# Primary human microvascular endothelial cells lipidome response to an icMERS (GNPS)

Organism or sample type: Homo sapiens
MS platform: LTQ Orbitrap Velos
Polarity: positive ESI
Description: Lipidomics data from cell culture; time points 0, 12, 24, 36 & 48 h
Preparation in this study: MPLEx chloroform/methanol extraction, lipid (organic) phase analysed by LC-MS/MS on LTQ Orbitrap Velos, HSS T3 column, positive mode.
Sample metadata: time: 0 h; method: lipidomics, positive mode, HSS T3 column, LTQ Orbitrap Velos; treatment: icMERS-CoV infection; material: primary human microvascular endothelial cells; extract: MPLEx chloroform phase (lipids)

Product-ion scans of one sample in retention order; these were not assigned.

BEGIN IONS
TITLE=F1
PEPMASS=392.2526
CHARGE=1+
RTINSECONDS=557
207.1123 6
308.1957 100
374.2425 41
392.2529 21
END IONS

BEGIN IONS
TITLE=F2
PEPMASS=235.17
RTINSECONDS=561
97.1298 30
109.1308 5
111.1325 8
113.0907 15
135.0941 29
137.0463 11
147.1572 4
149.1600 11
151.1096 36
161.1368 14
165.1371 64
167.1728 7
175.1864 14
177.1846 8
179.1321 49
189.1729 16
191.2465 5
207.2574 19
217.1660 100
END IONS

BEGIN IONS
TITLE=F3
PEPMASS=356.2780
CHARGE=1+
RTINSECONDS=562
227.1331 100
320.3480 4
338.2479 18
339.2417 82
356.2796 9
END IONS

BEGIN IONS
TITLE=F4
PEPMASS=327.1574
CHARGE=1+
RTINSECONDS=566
149.0593 27
177.0540 13
205.0852 100
281.1161 4
309.1473 38
END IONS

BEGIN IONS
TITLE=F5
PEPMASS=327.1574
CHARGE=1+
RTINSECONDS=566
149.1126 16
205.1152 100
309.2301 39
END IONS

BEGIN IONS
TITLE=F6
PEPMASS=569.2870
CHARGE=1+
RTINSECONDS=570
135.0412 48
159.1311 5
173.0720 8
191.0808 5
265.1250 31
283.1052 12
285.1480 91
325.1905 90
327.2022 43
457.2737 8
475.3742 4
486.3922 11
487.4915 4
497.1163 16
509.5052 5
551.4552 12
552.4431 10
557.6581 6
560.2805 100
561.0135 37
END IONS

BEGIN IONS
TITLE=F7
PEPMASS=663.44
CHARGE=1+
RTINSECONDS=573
551.2849 5
603.4036 57
607.4003 29
646.4044 100
END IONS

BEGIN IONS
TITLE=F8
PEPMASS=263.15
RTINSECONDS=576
123.1039 8
135.1400 6
141.1073 40
149.0762 17
151.1668 5
175.1235 6
177.1715 4
179.2146 8
189.1555 8
193.1421 5
203.1411 6
205.2109 8
207.1885 14
217.2075 14
221.2223 6
233.1573 8
235.2196 5
245.2032 100
END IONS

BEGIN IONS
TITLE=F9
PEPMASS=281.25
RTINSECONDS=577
89.0638 11
109.1413 5
123.1332 11
145.0725 17
146.0779 17
151.0403 9
155.1582 4
205.1552 6
207.1359 9
221.1242 8
223.1898 12
225.1915 9
235.2499 6
239.2265 6
245.2334 28
263.2115 100
264.1479 22
END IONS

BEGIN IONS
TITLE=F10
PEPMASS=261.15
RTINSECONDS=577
135.1490 4
139.0864 7
149.0901 7
175.1280 4
177.1545 5
187.1774 5
191.1256 19
203.2011 6
205.2524 11
215.1942 32
217.2017 4
219.1858 4
233.1823 9
243.1870 100
END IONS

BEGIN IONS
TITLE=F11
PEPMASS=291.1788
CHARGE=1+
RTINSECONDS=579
149.1435 7
151.0988 13
169.1897 21
179.0345 27
207.1973 5
221.1423 19
235.0760 100
245.2653 6
255.1975 5
273.2126 81
END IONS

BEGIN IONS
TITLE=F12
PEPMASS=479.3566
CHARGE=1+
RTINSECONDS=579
102.1273 6
163.0515 11
179.0463 11
193.0619 23
308.1955 67
374.2423 39
392.2532 100
423.1314 41
END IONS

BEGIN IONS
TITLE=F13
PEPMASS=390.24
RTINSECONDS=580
306.1830 100
307.1182 16
362.2307 5
372.2896 4
END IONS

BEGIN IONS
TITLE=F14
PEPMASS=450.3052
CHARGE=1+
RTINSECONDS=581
392.2658 100
405.2726 6
432.3376 10
433.3427 6
END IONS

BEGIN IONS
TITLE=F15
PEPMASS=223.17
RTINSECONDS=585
109.1371 5
121.1376 6
123.1117 8
139.0636 16
147.1080 6
153.1082 17
165.2169 16
166.1364 8
167.2065 25
177.2051 13
179.1898 7
181.2006 6
187.1438 8
195.2328 9
205.1390 100
END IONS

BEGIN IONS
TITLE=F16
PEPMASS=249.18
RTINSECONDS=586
109.0997 9
127.1463 5
135.0837 12
149.0719 12
151.1946 7
161.1139 18
163.1241 12
165.2124 6
175.1304 13
176.1301 15
177.1134 7
179.1453 42
189.1787 5
191.1596 8
193.1433 14
203.1876 7
207.0846 5
221.2108 8
231.1866 100
END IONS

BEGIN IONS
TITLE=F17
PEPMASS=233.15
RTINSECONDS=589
107.0699 4
111.1012 10
121.1134 7
123.0964 11
135.0481 53
137.1139 11
149.1000 54
163.1339 69
173.1910 5
175.2268 11
177.1332 47
187.2195 18
189.1703 8
191.1885 29
205.1105 36
215.1702 100
END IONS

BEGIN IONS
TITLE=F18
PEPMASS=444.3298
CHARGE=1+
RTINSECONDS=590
121.0643 35
133.0854 53
147.0799 7
165.0905 51
177.1114 10
209.1164 24
227.1271 7
233.1891 16
271.1527 5
277.2152 29
315.1791 100
427.3037 10
END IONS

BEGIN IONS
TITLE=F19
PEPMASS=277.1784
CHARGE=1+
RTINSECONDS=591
155.1062 4
165.0540 15
193.1215 5
221.1165 100
277.1788 93
END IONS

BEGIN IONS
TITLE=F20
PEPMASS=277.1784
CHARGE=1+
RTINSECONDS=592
155.0892 14
165.0407 9
221.1076 100
249.1658 7
259.1486 20
END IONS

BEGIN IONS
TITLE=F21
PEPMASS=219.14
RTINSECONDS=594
89.0418 6
95.1195 5
107.1014 8
109.1261 10
121.0489 12
123.1570 10
131.1585 6
135.0222 34
145.1269 40
149.1571 52
163.1663 55
175.1864 14
177.1470 25
191.2029 27
201.1905 100
202.2374 5
END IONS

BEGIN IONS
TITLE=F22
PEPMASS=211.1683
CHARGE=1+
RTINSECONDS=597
95.0488 1
95.0849 9
97.1006 5
99.0796 1
109.0643 3
109.1007 16
111.1163 2
113.0593 2
123.0800 10
123.1164 8
127.0749 13
129.0906 1
137.0956 4
137.1322 1
141.0906 8
151.1110 2
151.1479 1
155.1061 3
165.1632 17
193.1224 1
193.1583 3
211.1687 100
END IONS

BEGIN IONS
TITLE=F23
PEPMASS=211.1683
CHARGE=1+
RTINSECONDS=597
69.0839 5
71.0945 5
95.1087 7
97.0929 12
109.0807 24
111.1414 7
123.0726 20
127.0368 16
137.1006 11
141.0953 20
151.1005 5
155.0922 11
165.1523 100
175.2057 5
193.1395 32
END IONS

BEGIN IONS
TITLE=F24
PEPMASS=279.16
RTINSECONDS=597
137.1316 5
149.0395 29
167.1284 5
195.1197 6
205.0291 100
221.1198 7
223.1371 11
233.1994 7
243.2234 11
261.1934 51
END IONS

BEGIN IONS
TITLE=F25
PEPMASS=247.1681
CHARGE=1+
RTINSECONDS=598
125.0957 4
135.0801 5
147.0801 3
149.0594 7
149.0958 5
159.0799 3
161.0957 3
163.0749 4
163.1114 9
173.0957 4
173.1319 2
175.1113 4
177.0905 21
187.1114 3
189.1271 5
191.1062 29
191.1427 3
200.1192 1
201.1270 7
203.1425 3
205.1219 2
219.1374 2
219.1740 4
229.1581 15
247.1685 100
END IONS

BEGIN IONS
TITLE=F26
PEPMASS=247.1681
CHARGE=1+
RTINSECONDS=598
107.1157 4
125.1052 7
135.1366 6
149.1091 12
163.1424 11
173.1653 5
175.1075 13
177.0972 39
189.1438 30
191.1455 98
201.1626 10
203.1673 9
205.1505 6
219.1822 16
229.1708 100
END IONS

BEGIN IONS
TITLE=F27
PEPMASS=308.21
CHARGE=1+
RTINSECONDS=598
102.0907 9
123.0548 4
207.1120 100
224.1386 70
290.1852 7
END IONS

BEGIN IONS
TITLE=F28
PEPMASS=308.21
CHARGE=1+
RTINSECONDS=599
207.0787 100
224.1042 42
225.1823 14
290.2583 22
291.1591 24
END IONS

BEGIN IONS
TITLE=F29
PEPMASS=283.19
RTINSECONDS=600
123.0751 4
137.1671 4
151.1910 5
157.0634 10
163.0978 4
177.1375 5
181.2163 6
191.1598 7
195.1219 15
205.1586 13
209.1285 15
223.1681 18
227.0867 9
233.1527 35
237.1968 22
247.2362 25
251.1602 22
265.2239 100
END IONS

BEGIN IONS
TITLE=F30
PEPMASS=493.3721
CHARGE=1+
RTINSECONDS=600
102.1272 100
END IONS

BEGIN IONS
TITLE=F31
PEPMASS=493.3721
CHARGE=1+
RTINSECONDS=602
102.1034 98
374.3574 4
391.3502 5
392.2600 100
433.3222 6
435.3506 7
447.4112 6
448.1999 15
457.3419 4
475.3268 38
476.3091 28
484.7451 11
END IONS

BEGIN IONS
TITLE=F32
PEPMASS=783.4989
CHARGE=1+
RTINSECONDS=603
374.3255 13
392.3048 100
747.4329 4
765.7400 13
766.5323 7
END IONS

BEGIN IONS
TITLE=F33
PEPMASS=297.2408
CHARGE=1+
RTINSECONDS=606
140.1413 9
155.1545 7
165.1913 4
233.2388 9
251.2226 11
261.2330 11
279.2716 100
280.2289 5
END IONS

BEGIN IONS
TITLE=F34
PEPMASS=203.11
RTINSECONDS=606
133.0645 2
135.0800 9
147.0800 2
147.1163 2
161.0957 38
175.0751 3
175.1112 14
203.1061 100
END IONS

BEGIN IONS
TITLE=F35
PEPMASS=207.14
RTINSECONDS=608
56.9764 100
85.0893 14
109.0974 39
110.9152 13
119.1247 19
124.1329 20
133.1488 5
137.1781 63
147.0867 15
149.1396 31
151.1100 59
163.1562 14
179.2047 23
189.1655 91
END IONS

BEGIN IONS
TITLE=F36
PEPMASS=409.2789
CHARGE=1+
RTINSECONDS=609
233.2583 4
321.2337 5
335.2758 7
349.1714 12
351.3065 4
353.2507 5
363.2088 14
373.4011 11
391.2915 100
392.2530 66
END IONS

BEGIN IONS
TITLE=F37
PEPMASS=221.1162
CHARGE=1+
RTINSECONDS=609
125.0594 1
137.0593 6
147.0801 2
151.0748 3
151.1113 1
161.0956 1
165.0541 24
165.0910 2
175.1112 3
179.1061 11
193.1217 11
203.1062 1
203.1423 2
221.1166 100
END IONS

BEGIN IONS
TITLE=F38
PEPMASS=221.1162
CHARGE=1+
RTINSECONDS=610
165.0645 100
179.1447 5
193.1175 12
203.1619 32
END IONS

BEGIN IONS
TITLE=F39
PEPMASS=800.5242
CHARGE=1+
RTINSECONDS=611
255.3198 10
409.4603 12
444.0192 5
603.9579 5
611.6367 7
615.6680 27
634.1163 5
644.7739 4
703.8948 9
713.5459 9
717.4611 5
729.0616 5
737.5874 8
738.5754 7
740.6610 8
742.5478 7
747.7331 10
755.5820 5
757.5545 5
764.5791 7
765.6215 43
769.4407 11
770.3663 11
771.2897 8
782.8004 54
783.5913 100
784.2931 10
791.8204 69
END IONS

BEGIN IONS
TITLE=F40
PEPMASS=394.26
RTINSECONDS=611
308.1957 15
309.1990 55
310.2013 100
376.2485 68
394.2591 49
END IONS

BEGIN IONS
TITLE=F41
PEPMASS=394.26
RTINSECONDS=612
309.2579 8
310.2302 10
374.3576 6
375.3742 33
376.2502 100
END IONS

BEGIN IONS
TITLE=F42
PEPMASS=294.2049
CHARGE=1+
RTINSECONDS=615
161.0956 16
203.1060 42
221.1165 100
294.2054 6
END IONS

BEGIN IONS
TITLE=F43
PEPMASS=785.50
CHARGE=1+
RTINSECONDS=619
133.0855 25
139.0723 13
177.1120 6
207.9960 5
227.1998 100
END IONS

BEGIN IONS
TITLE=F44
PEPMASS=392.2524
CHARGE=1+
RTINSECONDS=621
207.1123 5
308.1957 100
374.2425 41
392.2530 21
END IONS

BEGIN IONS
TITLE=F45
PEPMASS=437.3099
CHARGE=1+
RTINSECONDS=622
308.1959 84
374.2426 49
392.2531 100
END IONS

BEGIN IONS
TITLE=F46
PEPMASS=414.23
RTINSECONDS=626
197.0883 5
227.2014 4
239.1160 4
253.2564 4
295.2740 5
309.2283 6
311.2928 5
312.2899 4
314.1992 8
324.1978 4
325.2292 4
333.3253 8
337.3052 6
340.2415 6
351.2814 28
353.3157 10
354.4184 11
357.3530 7
358.2999 5
369.1895 63
378.3995 8
379.2825 12
382.3060 7
385.8683 6
396.3030 63
397.2422 100
405.9206 20
END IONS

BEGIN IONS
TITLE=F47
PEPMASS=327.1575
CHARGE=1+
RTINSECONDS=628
149.0593 4
205.0853 41
281.1162 5
309.1475 100
END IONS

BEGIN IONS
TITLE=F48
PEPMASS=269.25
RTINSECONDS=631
95.1239 8
99.0959 6
109.1376 36
111.1461 5
123.1358 35
127.0949 36
137.1422 21
151.1717 8
163.1627 12
165.1985 6
177.1765 9
191.2442 14
193.2072 6
195.2185 6
209.2159 5
213.1896 6
225.2089 7
233.2563 100
251.2206 81
END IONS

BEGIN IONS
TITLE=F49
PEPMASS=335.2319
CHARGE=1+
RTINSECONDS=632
123.0809 20
133.0604 8
149.0838 8
151.1623 4
165.1832 4
177.1764 5
193.1430 4
195.1022 32
223.1668 5
229.2728 11
233.1204 13
261.0974 7
265.2444 10
275.2492 5
277.2327 14
281.2857 5
289.1887 7
293.2943 6
299.2936 11
303.2907 18
307.1851 5
317.2045 100
318.1556 4
END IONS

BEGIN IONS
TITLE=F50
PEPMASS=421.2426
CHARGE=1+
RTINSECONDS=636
291.1932 38
375.2502 16
376.2582 100
END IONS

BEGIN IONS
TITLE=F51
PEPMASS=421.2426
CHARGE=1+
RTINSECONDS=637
319.2046 100
337.2186 17
375.3281 7
376.3216 20
END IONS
